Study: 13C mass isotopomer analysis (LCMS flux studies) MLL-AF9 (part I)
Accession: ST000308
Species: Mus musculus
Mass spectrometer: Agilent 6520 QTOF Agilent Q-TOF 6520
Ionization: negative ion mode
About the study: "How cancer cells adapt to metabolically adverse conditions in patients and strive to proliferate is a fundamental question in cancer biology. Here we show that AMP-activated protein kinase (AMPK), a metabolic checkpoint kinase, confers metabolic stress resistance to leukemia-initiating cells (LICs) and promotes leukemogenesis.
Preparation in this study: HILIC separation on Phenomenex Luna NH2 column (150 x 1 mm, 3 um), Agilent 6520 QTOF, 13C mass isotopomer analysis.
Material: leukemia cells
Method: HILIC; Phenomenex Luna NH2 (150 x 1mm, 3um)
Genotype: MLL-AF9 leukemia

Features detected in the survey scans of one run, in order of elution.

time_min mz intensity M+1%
4.05 840.540 3.4e3 55
4.05 605.996 2.0e3 -
4.05 796.022 1.4e3 -
4.05 215.130 1.3e3 -
4.07 371.200 1.4e3 -
4.07 346.117 1.2e3 -
4.08 487.399 3.4e3 -
4.08 209.151 3.1e3 -
4.08 390.304 1.4e3 -
4.08 312.161 1.4e3 -
4.08 419.325 1.3e3 -
4.12 213.149 1.9e3 -
4.12 275.053 1.6e3 -
4.12 468.159 1.4e3 -
4.12 243.061 1.3e3 -
4.13 345.101 4.5e3 -
4.13 791.521 3.9e3 -
4.13 207.010 2.5e3 -
4.13 171.011 1.8e3 -
4.15 371.071 2.6e3 33
4.15 613.185 1.7e3 -
4.15 336.090 1.3e3 -
4.17 74.007 3.7e3 -
4.17 515.157 3.2e3 -
4.17 291.099 2.1e3 -
4.17 117.033 2.0e3 -
4.18 388.818 1.7e3 -
4.18 173.080 1.3e3 -
4.18 674.517 1.2e3 -
4.18 761.549 1.2e3 -
4.20 371.068 3.2e3 28
4.20 171.058 2.4e3 -
4.20 463.348 2.2e3 -
4.20 227.200 1.8e3 -
4.20 393.047 1.4e3 -
4.22 290.103 5.3e3 -
4.22 391.050 2.8e3 -
4.22 93.034 2.0e3 -
4.22 667.188 1.8e3 -
4.22 166.030 1.6e3 -
4.22 535.218 1.5e3 -
4.22 315.251 1.5e3 -
4.22 185.118 1.3e3 -
4.23 173.115 2.5e3 -
4.25 719.215 2.8e3 58
4.25 133.990 1.5e3 -
4.25 144.109 1.4e3 -
4.25 479.098 1.3e3 -
4.27 369.227 1.7e3 -
4.28 701.585 2.0e3 56
4.28 277.154 1.9e3 -
4.28 451.166 1.7e3 -
4.28 347.098 1.3e3 -
4.28 329.093 1.3e3 -
4.28 258.920 1.3e3 -
4.30 853.275 1.6e3 -
4.30 553.193 1.6e3 -
4.32 359.116 5.1e3 -
4.32 286.099 3.5e3 -
4.32 272.103 2.2e3 -
4.32 794.309 1.9e3 -
4.32 195.049 1.4e3 -
4.33 467.157 5.1e3 -
4.33 335.221 2.4e3 -
4.33 370.071 1.7e3 -
4.33 481.173 1.6e3 -
4.33 661.200 1.4e3 -
4.35 249.112 3.2e3 -
4.35 760.522 1.4e3 -
4.35 581.071 1.3e3 -
4.37 544.448 4.5e3 37
4.37 419.086 1.6e3 -
4.37 347.092 1.6e3 -
4.37 236.179 1.5e3 -
4.37 213.146 1.4e3 -
4.37 151.041 1.2e3 -
4.38 659.198 4.6e3 61
4.38 792.518 3.3e3 54
4.38 793.306 2.9e3 -
4.38 539.323 2.0e3 -
4.38 275.054 1.7e3 -
4.38 343.086 1.2e3 -
4.40 211.080 3.4e3 -
4.40 543.102 2.0e3 42
4.40 199.130 1.8e3 -
4.42 527.144 2.7e3 33
4.42 327.034 1.8e3 -
4.42 463.147 1.7e3 -
4.42 479.100 1.2e3 -
4.43 539.140 2.1e3 -
4.43 199.167 2.0e3 -
4.45 881.523 3.1e3 -
4.45 185.116 1.5e3 -
4.45 854.277 1.3e3 59
4.47 601.232 4.6e3 37
4.47 480.175 3.0e3 -
4.48 396.088 2.2e3 32
4.48 287.096 1.5e3 -
4.50 147.044 4.3e3 -
4.50 137.024 1.8e3 -
4.50 327.031 1.6e3 -
4.52 621.296 2.3e3 -
4.52 177.090 1.5e3 -
4.52 786.513 1.3e3 -
4.55 223.027 1.8e3 -
4.57 882.525 1.8e3 -
4.57 117.073 1.8e3 -
4.57 789.545 1.4e3 -
4.58 211.083 3.4e3 -
4.58 433.261 1.7e3 -
4.60 791.515 3.8e3 -
4.60 129.089 3.7e3 -
4.60 141.016 3.1e3 -
4.60 61.988 2.2e3 -
4.60 227.200 2.0e3 -
4.60 727.992 2.0e3 -
4.60 855.977 1.9e3 -
4.60 305.244 1.6e3 -
4.60 303.232 1.4e3 -
4.60 303.138 1.4e3 -
4.60 966.996 1.3e3 -
4.60 212.079 1.2e3 -
4.62 249.110 2.8e3 -
4.62 185.115 1.4e3 -
4.63 492.341 4.1e3 52
4.63 408.156 2.0e3 -
4.63 539.323 1.6e3 -
4.63 227.201 1.5e3 -
4.63 287.100 1.5e3 -
4.63 325.185 1.2e3 -
4.65 740.512 4.1e3 -
4.65 351.219 2.0e3 -
4.65 717.432 1.4e3 -
4.65 263.138 1.3e3 -
4.67 236.177 1.7e3 -
4.67 568.493 1.7e3 -
4.68 824.546 1.8e3 67
4.70 620.291 3.1e3 -
4.70 360.119 1.7e3 -
4.72 182.012 5.4e3 -
4.72 547.128 1.3e3 -
4.75 896.018 4.3e3 -
4.75 159.101 1.6e3 -
4.75 281.247 1.5e3 -
4.75 760.537 1.5e3 -
4.77 705.990 4.4e3 -
4.77 649.298 2.3e3 -
4.77 831.502 1.6e3 55
4.77 451.161 1.4e3 -
4.77 201.112 1.3e3 -
4.78 171.101 3.6e3 -
4.78 546.127 2.8e3 -
4.78 205.089 1.3e3 -
4.78 941.491 1.3e3 -
4.80 817.534 4.1e3 -
4.80 479.361 1.6e3 -
4.80 753.507 1.4e3 -
4.82 818.532 4.1e3 -
4.82 941.496 1.3e3 -
4.83 805.488 2.1e3 -
4.85 468.155 2.2e3 -
4.85 717.440 2.0e3 40
4.85 786.509 1.8e3 -
4.85 915.480 1.6e3 -
4.85 502.100 1.4e3 -
4.87 764.527 3.8e3 41
4.87 287.097 1.5e3 -
4.88 802.545 1.3e3 -
4.90 868.544 1.9e3 -
4.90 145.085 1.8e3 -
4.90 502.418 1.5e3 -
4.90 236.173 1.4e3 -
4.90 280.981 1.2e3 -
4.92 527.313 1.3e3 -
4.92 261.053 1.3e3 -
4.93 569.272 2.5e3 -
4.95 501.414 3.8e3 -
4.95 907.535 1.5e3 60
4.97 503.096 1.8e3 -
4.98 752.513 3.4e3 54
4.98 239.075 3.1e3 -
5.00 131.070 5.5e3 -
5.02 750.528 4.8e3 54
5.02 572.464 2.3e3 -
5.02 657.275 1.9e3 -
5.02 891.476 1.4e3 -
5.03 867.545 2.8e3 -
5.03 764.541 2.6e3 -
5.03 321.079 2.3e3 33
5.03 571.468 2.1e3 -
5.03 724.502 2.0e3 -
5.03 445.131 1.8e3 -
5.03 726.500 1.4e3 -
5.05 199.168 1.6e3 -
5.07 778.523 3.4e3 51
5.07 596.289 1.4e3 -
5.08 620.481 2.3e3 -
5.08 345.094 1.8e3 -
5.08 579.076 1.4e3 -
5.08 810.514 1.2e3 -
5.08 758.551 1.2e3 -
5.10 585.336 3.9e3 38
5.10 239.076 2.9e3 -
5.10 781.491 2.0e3 -
5.12 479.368 3.2e3 -
5.12 88.040 1.2e3 -
5.13 570.466 4.6e3 -
5.13 865.575 2.0e3 -
5.13 266.053 1.8e3 -
5.13 229.084 1.2e3 -
5.15 583.324 2.5e3 -
5.15 214.064 1.8e3 -
5.15 204.983 1.7e3 -
5.15 395.092 1.4e3 -
5.15 804.538 1.3e3 -
5.17 595.287 4.1e3 -
5.17 217.031 3.6e3 -
5.17 796.510 2.1e3 -
5.17 780.516 1.5e3 -
5.18 861.542 3.2e3 36
5.18 377.084 1.7e3 -
5.18 282.085 1.6e3 -
5.20 264.057 4.2e3 -
5.22 261.056 1.4e3 -
5.22 227.201 1.3e3 -
5.22 157.085 1.3e3 -
5.22 723.505 1.3e3 -
5.23 478.373 3.0e3 -
5.23 424.788 1.3e3 -
5.25 572.291 3.5e3 -
5.25 800.547 2.4e3 -
5.25 798.524 2.2e3 -
5.25 579.079 1.5e3 -
5.25 828.559 1.2e3 -
5.27 896.019 1.4e3 -
5.28 866.561 2.4e3 -
5.30 797.518 4.3e3 -
5.30 864.575 3.4e3 -
5.30 966.624 1.4e3 -
5.30 622.478 1.3e3 -
5.30 758.566 1.3e3 69
5.30 621.484 1.3e3 -
5.30 573.295 1.2e3 -
5.32 98.006 2.2e3 -
5.33 689.554 2.8e3 -
5.33 557.308 2.2e3 -
5.35 391.290 1.7e3 -
5.35 170.075 1.5e3 -
5.35 698.557 1.3e3 -
5.37 327.031 2.6e3 -
5.37 868.557 1.6e3 -
5.37 690.542 1.3e3 -
5.38 686.475 2.9e3 -
5.38 799.521 1.9e3 -
5.40 871.549 2.3e3 -
5.40 798.515 2.1e3 -
5.40 170.076 1.4e3 -
5.42 596.478 4.7e3 44
5.42 798.505 2.3e3 -
5.42 801.558 2.1e3 -
5.42 369.236 1.9e3 -
5.43 777.548 2.2e3 -
5.43 758.562 1.5e3 -
5.43 176.042 1.4e3 -
5.43 407.164 1.4e3 -
5.43 744.541 1.3e3 -
5.45 208.066 2.8e3 -
5.45 821.534 1.6e3 -
5.45 829.284 1.6e3 -
5.45 230.986 1.2e3 -
5.47 598.478 1.7e3 -
5.47 690.529 1.7e3 -
5.48 896.018 1.3e3 -
5.48 517.148 1.3e3 -
5.50 546.464 5.1e3 36
5.50 705.992 2.0e3 -
5.50 134.893 1.8e3 -
5.52 391.288 1.9e3 42
5.52 401.049 1.3e3 -
5.53 779.529 1.2e3 -
5.55 826.551 1.9e3 67
5.55 804.539 1.6e3 -
5.55 713.495 1.6e3 -
5.55 752.536 1.4e3 -
5.58 802.556 3.4e3 -
5.60 116.062 1.6e3 -
5.62 716.437 4.0e3 -
5.62 271.153 1.4e3 -
5.65 422.791 1.2e3 -
5.67 717.434 3.9e3 45
5.67 690.516 2.2e3 -
5.67 256.236 1.3e3 -
5.67 515.278 1.2e3 -
5.68 867.563 1.8e3 -
5.68 560.465 1.8e3 -
5.70 515.150 2.7e3 -
5.70 800.535 1.9e3 -
5.70 846.582 1.3e3 -
5.72 467.164 1.5e3 -
5.73 399.051 2.1e3 40
5.73 803.559 1.7e3 -
5.75 758.568 1.2e3 -
5.77 712.491 3.1e3 -
5.77 345.101 1.9e3 -
5.77 744.523 1.8e3 -
5.78 778.538 1.3e3 -
5.80 765.554 6.0e3 -
5.82 321.074 2.8e3 -
5.83 130.084 1.9e3 -
5.83 798.497 1.4e3 -
5.85 424.790 1.5e3 -
5.87 271.152 1.4e3 -
5.88 558.464 3.7e3 42
5.88 227.139 1.4e3 -
5.92 770.521 4.5e3 34
5.92 743.521 3.6e3 -
5.92 211.076 1.6e3 -
5.92 846.567 1.3e3 -
5.93 115.075 3.5e3 -
5.93 236.176 1.6e3 -
5.93 271.150 1.5e3 -
5.95 744.537 1.6e3 -
5.98 466.168 3.4e3 -
6.00 824.478 4.2e3 -
6.00 395.093 1.5e3 -
6.03 467.163 1.6e3 -
6.03 74.024 1.6e3 -
6.05 345.106 2.3e3 -
6.05 850.502 1.9e3 -
6.05 193.060 1.6e3 -
6.05 293.168 1.2e3 -
6.07 825.484 1.9e3 -
6.07 272.100 1.3e3 -
6.08 211.077 1.9e3 -
6.08 445.127 1.4e3 31
6.08 827.514 1.3e3 -
6.12 176.043 2.2e3 -
6.13 388.826 1.9e3 -
6.13 821.542 1.7e3 -
6.13 284.266 1.3e3 -
6.17 841.577 5.1e3 -
6.18 426.786 1.2e3 -
6.20 359.116 4.0e3 29
6.22 826.497 3.1e3 -
6.22 467.171 1.8e3 -
6.22 762.546 1.8e3 -
6.22 287.099 1.2e3 -
6.25 271.154 1.6e3 -
6.30 304.053 1.5e3 -
6.30 445.133 1.3e3 -
6.32 867.594 2.0e3 -
6.32 256.235 1.6e3 -
6.32 827.528 1.3e3 -
6.33 172.096 3.5e3 -
6.33 826.512 2.5e3 -
6.35 846.573 1.5e3 -
6.37 305.048 3.5e3 -
6.37 211.079 2.2e3 -
6.37 896.015 2.2e3 -
6.38 236.172 1.5e3 -
6.38 801.553 1.3e3 -
6.38 553.197 1.2e3 -
6.40 271.098 5.6e3 -
6.40 866.588 3.1e3 -
6.40 390.819 1.6e3 -
6.40 235.107 1.2e3 -
6.42 467.168 2.0e3 -
6.42 744.558 1.8e3 -
6.43 466.172 4.4e3 -
6.43 131.054 4.1e3 -
6.43 223.027 1.6e3 -
6.43 270.082 1.5e3 -
6.45 844.558 4.5e3 -
6.45 265.122 1.4e3 -
6.47 121.029 4.1e3 14
6.47 345.109 2.9e3 -
6.47 228.160 2.7e3 -
6.47 588.474 1.5e3 -
6.47 272.099 1.4e3 -
6.47 659.200 1.2e3 -
6.48 850.497 3.4e3 56
6.48 293.168 1.4e3 -
6.50 705.993 2.8e3 -
6.50 391.288 2.6e3 -
6.50 896.017 1.8e3 -
6.52 269.078 3.4e3 -
6.52 128.035 3.0e3 -
6.52 286.100 2.3e3 -
6.53 146.080 1.9e3 -
6.53 386.823 1.6e3 -
6.55 479.173 3.7e3 47
6.55 177.027 2.4e3 -
6.57 177.024 2.5e3 -
6.57 846.587 1.7e3 -
6.58 743.543 3.9e3 -
6.58 172.957 3.6e3 -
6.58 221.093 1.7e3 -
6.58 199.168 1.6e3 -
6.58 853.513 1.4e3 -
6.60 525.142 2.2e3 -
